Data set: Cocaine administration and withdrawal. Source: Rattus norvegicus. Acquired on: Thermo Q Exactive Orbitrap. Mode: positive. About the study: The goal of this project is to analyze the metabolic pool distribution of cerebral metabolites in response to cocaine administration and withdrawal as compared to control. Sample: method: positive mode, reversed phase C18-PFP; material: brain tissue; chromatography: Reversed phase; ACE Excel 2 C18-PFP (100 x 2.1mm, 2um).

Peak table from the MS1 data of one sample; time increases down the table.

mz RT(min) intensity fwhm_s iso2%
471.3 5.39 3.4e4 7 -
657.0 5.39 3.3e4 4 -
518.4 5.40 6.5e4 2 -
228.4 5.40 6.3e4 2 -
495.1 5.40 4.9e4 2 -
547.8 5.40 4.6e4 4 -
541.5 5.40 4.3e4 4 -
254.1 5.40 4.2e4 2 -
686.3 5.40 3.5e4 5 -
347.4 5.40 3.2e4 3 -
614.3 5.40 5.2e4 3 -
536.3 5.40 5.0e4 3 -
476.2 5.40 4.5e4 3 -
790.6 5.41 3.1e4 5 -
368.2 5.42 1.1e5 2 -
373.3 5.42 5.7e4 2 -
374.2 5.42 4.0e4 19 -
287.1 5.42 3.1e4 5 -
516.3 5.43 9.1e4 2 -
167.1 5.43 7.1e4 5 -
186.1 5.43 6.0e4 5 -
444.2 5.43 5.2e4 3 -
664.3 5.43 4.1e4 2 -
283.4 5.43 3.6e4 6 -
318.1 5.43 1.2e5 4 -
316.2 5.43 7.0e4 3 -
474.3 5.43 6.1e4 2 -
196.8 5.43 5.9e4 5 -
568.5 5.43 4.1e4 2 -
379.3 5.43 4.0e4 4 -
595.2 5.43 3.9e4 10 -
317.4 5.43 3.8e4 3 -
272.1 5.43 3.7e4 4 -
721.7 5.43 3.5e4 4 -
362.3 5.43 3.4e4 4 -
515.6 5.43 3.4e4 3 -
539.4 5.43 3.3e4 5 -
551.1 5.43 3.1e4 2 -
640.3 5.44 1.2e5 2 -
714.2 5.44 9.1e4 2 -
